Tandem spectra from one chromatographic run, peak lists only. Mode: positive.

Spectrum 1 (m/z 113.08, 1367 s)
56.86 <42> 66.84 <155> 70.88 <114> 82.90 <39> 84.88 <390> 92.06 <722> 92.80 <999> 94.92 <543> 101.20 <74> 101.86 <74>

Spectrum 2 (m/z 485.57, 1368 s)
148.91 <261> 215.06 <296> 295.14 <229> 325.25 <229> 383.35 <347> 411.32 <223> 425.43 <281> 427.25 <237> 444.13 <422> 467.25 <999>

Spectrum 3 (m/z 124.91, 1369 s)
56.96 <21> 66.84 <20> 68.93 <75> 78.78 <62> 81.00 <121> 82.76 <130> 96.89 <501> 106.84 <999> 124.88 <98>

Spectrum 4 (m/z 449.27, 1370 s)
291.18 <81> 319.35 <131> 347.31 <167> 349.40 <106> 361.23 <152> 389.32 <403> 391.23 <434> 403.18 <172> 413.17 <139> 431.28 <999>

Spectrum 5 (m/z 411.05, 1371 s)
249.20 <291> 251.17 <387> 253.07 <268> 267.13 <329> 322.54 <322> 353.26 <905> 365.27 <520> 375.26 <459> 392.43 <527> 393.33 <999>

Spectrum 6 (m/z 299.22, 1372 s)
98.91 <355> 210.92 <111> 238.12 <337> 239.12 <127> 253.18 <200> 254.19 <573> 268.19 <999> 271.36 <135> 281.12 <665> 282.28 <212>

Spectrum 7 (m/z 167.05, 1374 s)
94.85 <535> 106.90 <142> 108.99 <316> 110.89 <109> 120.92 <293> 122.85 <378> 124.90 <266> 125.77 <118> 138.95 <329> 148.93 <999>

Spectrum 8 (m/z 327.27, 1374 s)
215.08 <271> 228.09 <118> 232.96 <130> 253.19 <134> 266.15 <276> 269.12 <137> 281.14 <123> 282.16 <267> 309.13 <999> 327.17 <340>

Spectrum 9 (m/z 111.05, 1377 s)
68.82 <167> 82.88 <57> 90.27 <999> 90.92 <67> 92.86 <55> 99.18 <112> 110.96 <75>

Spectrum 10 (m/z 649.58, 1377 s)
291.19 <307> 359.37 <330> 417.36 <317> 491.30 <380> 529.38 <385> 545.58 <330> 589.45 <663> 631.40 <999> 640.65 <343> 649.63 <427>

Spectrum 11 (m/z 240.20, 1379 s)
80.88 <175> 82.98 <197> 84.95 <86> 94.92 <726> 108.88 <733> 122.93 <192> 183.05 <999> 198.78 <191> 222.05 <152> 240.22 <872>

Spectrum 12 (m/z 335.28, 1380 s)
122.95 <160> 217.20 <146> 237.10 <194> 274.17 <249> 275.19 <429> 277.08 <877> 289.23 <313> 294.13 <207> 299.24 <275> 317.23 <999>

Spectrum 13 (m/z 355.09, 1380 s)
223.15 <30> 266.92 <999> 281.15 <76> 284.93 <87> 294.18 <51> 295.11 <62> 313.25 <123> 314.13 <70> 319.07 <38> 337.16 <163>

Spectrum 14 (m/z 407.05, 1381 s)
195.13 <53> 235.04 <56> 249.17 <96> 305.26 <84> 319.19 <307> 345.10 <167> 347.19 <287> 349.19 <318> 361.20 <151> 389.23 <999>

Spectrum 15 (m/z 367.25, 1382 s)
236.96 <112> 263.12 <105> 265.05 <126> 266.92 <147> 293.23 <231> 307.08 <228> 309.14 <233> 321.35 <238> 331.22 <298> 349.25 <999>

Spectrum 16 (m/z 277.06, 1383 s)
149.09 <89> 164.86 <104> 188.99 <95> 218.99 <206> 221.07 <213> 231.12 <121> 235.09 <999> 236.09 <891> 241.09 <108> 259.09 <433>

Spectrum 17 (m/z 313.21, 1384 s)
181.15 <253> 197.18 <190> 252.25 <457> 253.27 <269> 256.05 <169> 267.77 <698> 268.38 <999> 282.18 <263> 285.21 <219> 295.21 <968>

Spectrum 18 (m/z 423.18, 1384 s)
250.97 <124> 265.10 <126> 277.17 <142> 335.30 <141> 361.26 <157> 363.40 <408> 365.19 <420> 377.28 <135> 386.97 <130> 405.31 <999>

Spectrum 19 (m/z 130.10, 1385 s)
56.91 <53> 71.79 <13> 73.89 <519> 83.89 <36> 85.79 <14> 88.96 <133> 97.90 <15> 111.88 <54> 130.05 <999>

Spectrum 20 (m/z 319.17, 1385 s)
151.08 <113> 211.07 <123> 217.17 <134> 235.05 <192> 255.12 <294> 257.22 <459> 261.07 <368> 273.13 <360> 276.94 <182> 301.18 <999>

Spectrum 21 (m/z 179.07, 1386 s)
94.88 <57> 108.93 <130> 119.04 <85> 121.02 <212> 122.94 <140> 132.94 <74> 136.90 <999> 137.81 <305> 150.91 <172> 161.00 <634>

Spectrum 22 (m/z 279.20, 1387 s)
136.91 <273> 149.01 <159> 151.00 <163> 191.06 <146> 193.07 <235> 203.11 <145> 221.07 <352> 238.07 <400> 243.15 <445> 261.20 <999>

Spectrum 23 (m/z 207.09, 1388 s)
94.90 <98> 122.97 <83> 136.97 <178> 147.07 <103> 148.93 <239> 160.99 <161> 165.17 <370> 165.86 <999> 179.10 <156> 189.01 <882>

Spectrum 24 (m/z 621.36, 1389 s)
379.18 <69> 403.03 <57> 533.57 <65> 559.48 <56> 561.30 <133> 563.44 <102> 565.22 <64> 602.75 <68> 603.45 <164> 621.47 <999>

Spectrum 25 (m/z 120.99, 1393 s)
78.92 <109> 92.87 <999> 99.84 <34> 103.00 <20> 104.85 <394> 120.93 <379>

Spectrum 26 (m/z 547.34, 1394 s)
357.56 <84> 445.45 <84> 459.35 <325> 487.39 <186> 489.35 <280> 503.37 <128> 511.45 <266> 528.65 <856> 529.49 <999> 539.20 <90>

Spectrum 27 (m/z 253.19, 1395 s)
122.79 <237> 136.90 <140> 179.03 <143> 194.99 <272> 197.10 <116> 207.18 <121> 212.02 <168> 217.15 <758> 225.16 <122> 235.03 <999>

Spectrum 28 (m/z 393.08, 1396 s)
235.35 <208> 248.94 <199> 305.22 <144> 319.22 <216> 333.31 <812> 334.99 <999> 347.28 <202> 374.33 <370> 375.29 <973> 393.21 <215>

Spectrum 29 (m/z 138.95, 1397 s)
79.01 <37> 80.91 <71> 92.92 <104> 94.92 <142> 95.96 <34> 96.82 <489> 97.79 <85> 110.90 <285> 120.89 <999> 138.98 <222>

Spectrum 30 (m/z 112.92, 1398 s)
56.84 <55> 66.87 <164> 70.87 <86> 84.83 <521> 92.12 <999> 92.89 <42> 94.85 <636> 97.87 <57> 101.10 <112> 112.93 <110>

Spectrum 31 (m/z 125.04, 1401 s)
56.83 <49> 66.81 <24> 68.88 <85> 78.97 <32> 80.90 <77> 82.81 <173> 96.94 <596> 106.93 <999> 124.98 <292>

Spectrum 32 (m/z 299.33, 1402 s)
98.94 <365> 214.93 <113> 237.99 <276> 253.14 <200> 254.18 <487> 257.32 <105> 268.30 <999> 271.20 <310> 281.20 <767> 282.24 <255>

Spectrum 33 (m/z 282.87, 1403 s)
135.07 <185> 177.07 <219> 188.97 <188> 225.13 <270> 240.20 <230> 240.99 <156> 247.24 <226> 255.30 <132> 264.14 <340> 265.09 <999>

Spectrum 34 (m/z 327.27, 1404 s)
122.97 <183> 197.13 <125> 217.19 <221> 235.22 <115> 249.15 <113> 253.28 <329> 266.17 <196> 282.32 <226> 299.23 <205> 309.23 <999>

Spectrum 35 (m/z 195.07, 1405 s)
120.90 <45> 134.91 <82> 136.98 <119> 138.98 <999> 149.03 <103> 150.94 <36> 152.99 <91> 153.91 <36> 167.02 <162> 177.09 <317>

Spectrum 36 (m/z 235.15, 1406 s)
122.91 <87> 147.04 <60> 161.02 <53> 162.85 <48> 175.01 <196> 177.10 <150> 179.06 <999> 189.03 <53> 191.09 <68> 217.14 <676>

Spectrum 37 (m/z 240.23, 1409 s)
80.87 <165> 82.99 <171> 94.87 <747> 109.00 <806> 122.89 <173> 165.01 <150> 183.06 <999> 199.00 <125> 222.11 <125> 240.26 <593>

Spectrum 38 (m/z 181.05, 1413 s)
110.88 <65> 121.07 <277> 122.89 <715> 124.97 <89> 134.92 <321> 139.11 <307> 139.95 <260> 145.14 <89> 153.01 <143> 163.02 <999>

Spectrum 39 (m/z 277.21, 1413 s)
177.03 <53> 189.03 <60> 203.04 <101> 217.05 <58> 219.05 <80> 231.09 <145> 235.07 <999> 236.09 <777> 241.19 <111> 259.09 <389>

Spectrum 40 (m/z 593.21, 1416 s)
325.24 <287> 387.11 <236> 463.30 <700> 489.58 <375> 531.71 <404> 532.62 <285> 533.38 <975> 535.42 <756> 574.30 <642> 575.29 <999>

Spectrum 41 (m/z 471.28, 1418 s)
172.05 <785> 208.97 <175> 267.86 <999> 269.09 <256> 285.62 <275> 383.19 <208> 397.12 <204> 411.22 <190> 430.25 <192> 453.36 <678>

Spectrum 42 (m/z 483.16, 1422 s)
293.18 <199> 311.21 <267> 353.25 <248> 379.05 <178> 395.19 <244> 423.37 <401> 425.22 <168> 447.47 <372> 465.18 <999> 474.29 <277>

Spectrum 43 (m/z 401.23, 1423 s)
189.05 <95> 253.08 <85> 271.06 <179> 287.17 <367> 329.16 <100> 340.24 <135> 343.20 <146> 365.23 <103> 383.34 <530> 401.30 <999>

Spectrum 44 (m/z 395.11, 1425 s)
264.71 <179> 277.18 <212> 293.10 <222> 307.02 <232> 321.09 <194> 335.17 <545> 336.63 <205> 349.13 <241> 376.24 <479> 377.20 <999>

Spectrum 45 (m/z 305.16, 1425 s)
137.04 <86> 163.01 <82> 191.11 <77> 217.03 <136> 241.10 <184> 245.01 <92> 247.16 <135> 259.19 <172> 287.10 <999> 305.27 <456>

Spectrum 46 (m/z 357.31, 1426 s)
265.21 <147> 267.13 <115> 268.08 <92> 268.96 <739> 291.22 <110> 296.28 <999> 321.26 <148> 329.06 <91> 339.29 <882> 357.34 <379>

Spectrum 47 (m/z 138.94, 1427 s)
68.90 <48> 80.99 <53> 93.02 <115> 94.84 <159> 96.28 <122> 96.90 <483> 97.82 <139> 110.93 <298> 120.96 <999> 139.00 <200>

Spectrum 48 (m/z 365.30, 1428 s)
192.41 <79> 242.91 <293> 265.06 <125> 277.11 <134> 303.35 <137> 304.44 <101> 305.26 <223> 307.13 <478> 329.12 <101> 347.28 <999>

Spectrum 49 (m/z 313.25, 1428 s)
180.99 <266> 185.05 <151> 252.23 <408> 254.93 <314> 268.26 <999> 269.08 <155> 271.71 <198> 282.32 <385> 295.15 <599> 296.62 <141>

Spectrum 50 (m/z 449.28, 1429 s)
337.25 <439> 361.27 <213> 387.37 <280> 389.23 <380> 391.34 <490> 403.26 <185> 405.11 <95> 413.50 <162> 431.35 <999> 449.26 <219>

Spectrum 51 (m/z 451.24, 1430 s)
333.16 <109> 349.30 <229> 351.22 <184> 363.15 <151> 391.52 <460> 393.15 <365> 405.06 <221> 415.45 <160> 432.72 <141> 433.37 <999>

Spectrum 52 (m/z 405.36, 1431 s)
283.09 <98> 293.19 <568> 343.30 <90> 345.27 <221> 347.30 <634> 359.11 <195> 361.29 <260> 369.23 <103> 387.31 <999> 405.26 <308>

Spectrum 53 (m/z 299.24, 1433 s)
98.95 <404> 198.95 <596> 238.28 <210> 254.23 <434> 258.05 <110> 268.24 <999> 271.17 <152> 281.18 <739> 282.28 <406> 299.53 <141>

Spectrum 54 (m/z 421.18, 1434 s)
146.83 <202> 203.04 <113> 220.94 <126> 307.35 <62> 321.22 <999> 333.36 <87> 359.30 <63> 361.20 <157> 363.25 <281> 403.27 <427>

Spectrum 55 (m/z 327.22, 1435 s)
98.92 <255> 133.00 <241> 136.80 <264> 197.04 <301> 215.05 <332> 217.10 <323> 253.26 <428> 282.22 <349> 299.24 <359> 309.25 <999>

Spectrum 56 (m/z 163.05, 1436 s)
80.87 <27> 92.86 <30> 95.07 <48> 104.90 <999> 106.95 <241> 121.02 <470> 121.96 <65> 134.99 <231> 144.97 <359> 163.02 <55>

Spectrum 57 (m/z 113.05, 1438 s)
64.79 <24> 66.92 <164> 70.85 <51> 82.90 <209> 84.79 <575> 91.65 <420> 92.69 <999> 94.97 <466> 101.32 <64> 113.02 <70>

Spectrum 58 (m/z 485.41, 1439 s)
148.92 <999> 150.71 <406> 187.02 <559> 215.07 <583> 267.20 <612> 329.49 <370> 353.18 <638> 383.44 <609> 397.37 <480> 467.44 <711>

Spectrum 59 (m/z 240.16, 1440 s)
80.81 <209> 82.89 <151> 94.84 <874> 109.01 <999> 122.90 <319> 183.00 <873> 198.83 <101> 211.99 <85> 222.30 <177> 240.14 <786>

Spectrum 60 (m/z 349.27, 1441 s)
235.00 <45> 261.14 <55> 288.30 <35> 289.31 <70> 291.12 <999> 293.17 <32> 303.13 <70> 305.31 <36> 331.19 <233> 349.24 <132>

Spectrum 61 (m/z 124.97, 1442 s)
68.90 <36> 78.94 <24> 80.84 <80> 81.86 <30> 82.91 <112> 83.97 <38> 96.84 <461> 106.95 <999> 124.91 <143>

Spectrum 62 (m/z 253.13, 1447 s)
122.92 <113> 136.88 <140> 138.96 <91> 151.01 <123> 194.89 <118> 197.18 <90> 207.16 <87> 212.01 <130> 217.10 <230> 234.96 <999>

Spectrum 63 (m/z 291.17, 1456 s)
150.90 <162> 199.14 <109> 201.13 <102> 203.12 <233> 233.16 <195> 235.16 <140> 245.15 <214> 249.26 <144> 255.11 <130> 273.13 <999>

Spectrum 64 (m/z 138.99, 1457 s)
68.82 <38> 80.81 <50> 93.00 <96> 94.91 <195> 95.92 <84> 96.83 <602> 97.95 <292> 110.90 <229> 120.87 <999> 138.80 <303>

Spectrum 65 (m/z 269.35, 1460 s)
109.00 <436> 123.03 <480> 127.05 <247> 136.98 <285> 151.04 <114> 163.09 <186> 177.15 <193> 191.05 <269> 233.07 <999> 251.05 <470>

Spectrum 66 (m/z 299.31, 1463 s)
98.95 <388> 153.05 <193> 198.92 <217> 238.10 <347> 240.95 <316> 253.03 <257> 254.18 <359> 268.32 <999> 281.12 <915> 282.24 <304>

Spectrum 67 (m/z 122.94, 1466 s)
56.85 <65> 66.90 <67> 78.88 <12> 80.89 <495> 81.89 <298> 94.95 <484> 96.99 <15> 104.85 <41> 105.70 <14> 122.94 <999>

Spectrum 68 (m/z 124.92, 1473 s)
56.93 <32> 66.89 <22> 68.87 <48> 78.83 <30> 80.94 <108> 82.93 <247> 83.82 <173> 96.94 <517> 106.91 <999> 124.96 <279>

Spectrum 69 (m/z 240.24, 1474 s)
80.79 <144> 82.94 <266> 94.90 <695> 108.95 <999> 122.99 <239> 183.02 <797> 198.92 <192> 213.23 <244> 222.10 <682> 240.30 <553>

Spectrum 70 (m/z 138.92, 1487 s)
80.93 <45> 92.92 <90> 94.86 <139> 95.98 <61> 96.90 <477> 97.80 <484> 98.70 <34> 110.87 <141> 120.95 <999> 138.94 <459>

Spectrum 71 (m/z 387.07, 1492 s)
115.80 <76> 128.01 <680> 172.07 <999> 183.81 <977> 190.02 <91> 234.97 <84> 259.84 <137> 265.89 <71> 311.15 <146> 369.16 <123>

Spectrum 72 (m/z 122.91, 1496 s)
56.88 <21> 66.74 <112> 80.92 <658> 81.92 <541> 92.82 <24> 94.82 <498> 95.96 <34> 113.55 <20> 122.94 <999>

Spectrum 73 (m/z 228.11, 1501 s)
70.88 <80> 73.86 <200> 87.93 <999> 101.93 <989> 115.84 <452> 130.02 <286> 144.11 <163> 172.05 <194> 210.13 <85> 228.17 <297>

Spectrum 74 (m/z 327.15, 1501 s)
132.98 <644> 194.99 <337> 215.03 <531> 221.06 <425> 233.04 <417> 238.93 <327> 267.08 <400> 291.21 <314> 309.11 <999> 326.89 <523>

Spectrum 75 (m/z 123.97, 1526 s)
53.81 <15> 82.29 <199> 82.90 <685> 94.84 <22> 95.83 <53> 97.00 <32> 105.72 <45> 106.95 <29> 123.98 <999>

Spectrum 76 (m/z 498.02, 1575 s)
191.08 <65> 219.08 <100> 255.27 <165> 333.18 <84> 367.18 <187> 397.16 <188> 459.06 <103> 462.18 <59> 479.30 <999> 480.23 <171>

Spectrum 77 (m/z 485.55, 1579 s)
148.91 <999> 150.89 <753> 165.04 <271> 166.95 <199> 201.07 <143> 215.05 <677> 233.08 <125> 333.20 <209> 341.19 <182> 383.42 <795>

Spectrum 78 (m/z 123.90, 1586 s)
80.92 <76> 81.90 <101> 82.82 <999> 96.62 <38> 106.94 <41> 123.89 <978>

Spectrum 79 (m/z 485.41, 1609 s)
148.91 <999> 150.88 <659> 164.84 <156> 167.01 <217> 173.06 <148> 200.94 <207> 215.05 <550> 232.90 <150> 341.22 <140> 383.29 <455>

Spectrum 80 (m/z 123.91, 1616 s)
81.89 <135> 82.88 <908> 96.95 <23> 124.04 <999>

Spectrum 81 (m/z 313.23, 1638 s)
94.90 <507> 96.92 <107> 108.92 <364> 122.98 <330> 124.97 <107> 137.04 <194> 165.08 <118> 239.12 <125> 257.21 <999> 295.12 <141>

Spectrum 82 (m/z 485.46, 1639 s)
148.86 <999> 150.91 <459> 164.97 <374> 172.83 <150> 186.97 <155> 191.04 <162> 200.92 <206> 215.09 <753> 333.28 <170> 383.36 <603>

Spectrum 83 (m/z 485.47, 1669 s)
148.85 <999> 150.85 <389> 164.85 <241> 166.89 <173> 186.95 <146> 201.03 <147> 215.00 <579> 232.97 <162> 383.29 <454> 401.30 <209>

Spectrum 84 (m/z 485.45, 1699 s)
148.82 <999> 150.85 <619> 164.95 <202> 167.01 <252> 172.96 <204> 187.12 <162> 200.93 <341> 204.95 <199> 215.07 <890> 383.31 <448>

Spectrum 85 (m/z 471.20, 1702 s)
171.97 <926> 173.14 <36> 190.07 <82> 266.03 <63> 267.99 <999> 285.75 <102> 317.18 <51> 319.29 <100> 356.07 <25> 395.09 <67>

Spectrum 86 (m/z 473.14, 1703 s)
172.05 <999> 173.87 <150> 191.98 <105> 268.11 <242> 270.02 <978> 285.94 <40> 287.92 <80> 319.22 <53> 321.25 <107> 397.36 <31>

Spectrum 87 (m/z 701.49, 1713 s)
375.40 <5> 376.17 <8> 419.22 <173> 420.30 <15> 491.39 <24> 505.34 <6> 609.63 <8> 615.73 <5> 682.79 <11> 701.53 <999>

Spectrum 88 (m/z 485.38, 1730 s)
148.91 <999> 150.88 <732> 165.11 <273> 166.97 <282> 173.00 <201> 191.07 <153> 200.99 <191> 204.99 <242> 214.95 <694> 383.35 <431>

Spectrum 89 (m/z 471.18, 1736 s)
165.14 <60> 172.05 <878> 189.92 <206> 265.79 <120> 267.92 <999> 268.81 <41> 285.60 <81> 319.30 <43> 356.04 <54> 395.20 <35>

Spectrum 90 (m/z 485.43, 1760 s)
148.93 <999> 150.84 <728> 164.96 <223> 166.90 <166> 187.14 <133> 190.91 <209> 201.04 <251> 215.03 <625> 383.32 <559> 401.35 <150>

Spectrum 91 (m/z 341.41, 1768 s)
108.94 <330> 122.97 <372> 135.08 <110> 137.03 <209> 152.97 <119> 177.05 <132> 201.21 <85> 215.08 <120> 249.26 <155> 285.32 <999>

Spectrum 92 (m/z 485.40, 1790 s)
148.90 <946> 150.96 <605> 164.92 <311> 166.99 <215> 200.97 <177> 205.07 <196> 214.98 <999> 355.22 <199> 383.41 <535> 401.06 <184>

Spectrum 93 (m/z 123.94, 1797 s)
80.92 <22> 82.26 <150> 82.92 <688> 96.13 <60> 105.83 <23> 123.91 <999>

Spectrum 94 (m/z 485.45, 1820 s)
148.92 <999> 150.92 <618> 187.00 <207> 201.02 <245> 204.97 <236> 215.06 <627> 233.04 <172> 355.24 <131> 369.21 <147> 383.27 <475>

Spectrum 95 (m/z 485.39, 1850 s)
148.93 <999> 150.93 <825> 164.98 <277> 190.96 <198> 201.02 <201> 215.07 <678> 221.15 <150> 233.09 <140> 383.35 <843> 401.30 <198>

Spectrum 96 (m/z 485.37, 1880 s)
148.89 <999> 150.86 <550> 164.93 <189> 166.89 <161> 172.93 <181> 186.97 <157> 200.96 <241> 205.05 <166> 215.09 <921> 383.31 <910>

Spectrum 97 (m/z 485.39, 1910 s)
148.86 <999> 151.04 <522> 165.02 <167> 186.98 <142> 190.87 <155> 201.02 <245> 215.05 <899> 333.26 <159> 355.29 <167> 383.34 <501>

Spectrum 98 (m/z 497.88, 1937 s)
153.11 <380> 223.23 <272> 295.22 <287> 309.36 <445> 321.38 <207> 365.39 <277> 423.29 <999> 424.18 <743> 439.31 <259> 479.33 <538>

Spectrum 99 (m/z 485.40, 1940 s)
148.86 <999> 151.02 <566> 164.98 <211> 167.05 <182> 187.09 <142> 191.02 <199> 200.96 <223> 205.00 <159> 215.07 <777> 383.32 <379>

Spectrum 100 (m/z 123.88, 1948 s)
81.76 <113> 82.90 <999> 123.93 <962>

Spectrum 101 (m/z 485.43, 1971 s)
148.84 <999> 150.97 <489> 164.96 <208> 166.98 <131> 200.96 <199> 215.03 <750> 341.20 <131> 355.08 <124> 383.30 <437> 401.32 <153>

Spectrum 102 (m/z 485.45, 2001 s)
148.84 <999> 150.92 <584> 165.06 <215> 172.99 <160> 201.07 <280> 205.18 <198> 215.07 <610> 218.98 <246> 233.00 <195> 383.33 <746>

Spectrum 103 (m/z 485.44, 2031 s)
148.86 <999> 150.92 <579> 164.96 <218> 190.70 <212> 200.99 <459> 205.01 <266> 215.07 <703> 221.05 <316> 383.33 <669> 467.30 <186>

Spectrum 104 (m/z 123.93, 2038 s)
80.87 <57> 82.20 <173> 82.86 <860> 94.85 <21> 96.97 <24> 105.71 <33> 123.88 <999>

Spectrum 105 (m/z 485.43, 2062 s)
148.98 <999> 150.92 <645> 164.95 <241> 166.91 <204> 201.00 <176> 215.06 <847> 221.04 <183> 233.00 <203> 355.14 <238> 383.28 <592>

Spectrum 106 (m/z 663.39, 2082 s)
495.30 <125> 551.35 <609> 607.31 <999> 648.44 <106>

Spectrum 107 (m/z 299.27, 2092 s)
96.95 <148> 215.11 <278> 228.97 <198> 238.15 <967> 239.06 <251> 253.15 <118> 256.92 <292> 258.13 <154> 280.98 <999> 299.41 <338>

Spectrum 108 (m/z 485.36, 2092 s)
148.91 <999> 150.98 <627> 164.90 <267> 173.04 <159> 200.92 <182> 205.05 <258> 215.10 <718> 221.15 <202> 269.46 <133> 383.26 <535>

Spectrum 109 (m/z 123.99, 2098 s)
80.86 <29> 81.83 <123> 82.93 <884> 95.95 <18> 107.20 <23> 123.97 <999>

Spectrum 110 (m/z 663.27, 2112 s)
495.32 <86> 551.33 <686> 607.40 <999> 647.44 <204> 648.42 <91>

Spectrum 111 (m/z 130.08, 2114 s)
56.85 <113> 73.88 <477> 88.95 <15> 112.97 <15> 130.09 <999>

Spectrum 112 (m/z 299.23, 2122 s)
99.84 <48> 116.82 <69> 198.65 <45> 211.14 <58> 228.97 <44> 238.04 <437> 254.12 <999> 257.30 <58> 265.09 <45> 281.17 <218>

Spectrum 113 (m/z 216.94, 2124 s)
122.87 <127> 128.91 <75> 147.07 <126> 161.14 <223> 174.94 <245> 176.10 <142> 177.13 <120> 189.08 <84> 198.98 <84> 217.09 <999>

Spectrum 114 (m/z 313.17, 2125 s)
133.15 <99> 179.16 <129> 180.94 <479> 183.11 <157> 194.93 <68> 196.98 <167> 200.88 <64> 252.17 <999> 255.11 <164> 268.34 <70>

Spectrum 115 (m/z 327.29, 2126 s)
197.03 <83> 211.00 <221> 223.00 <75> 253.10 <70> 265.58 <80> 266.21 <312> 269.02 <72> 282.26 <999> 286.01 <72> 309.19 <113>

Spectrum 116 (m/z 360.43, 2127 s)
116.94 <43> 118.86 <492> 240.27 <999> 242.36 <232> 268.29 <639> 303.14 <38> 342.30 <44> 343.02 <25>

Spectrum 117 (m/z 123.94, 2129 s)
80.90 <40> 82.82 <263> 95.95 <23> 105.80 <999> 123.93 <807>

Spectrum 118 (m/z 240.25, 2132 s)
80.90 <195> 82.93 <189> 84.87 <96> 94.86 <785> 96.92 <75> 108.88 <962> 122.99 <207> 165.03 <136> 183.06 <999> 240.14 <858>

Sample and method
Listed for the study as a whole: Echinacea purpurea, Withania somnifera, Actaea racemosa
Mass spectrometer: LTQ XL
Material: aerial parts
Study: Analysis of botanicals and botanical supplements by LC-MS/MS-based molecular networking: approaches for annotating plant metabolites and authentication
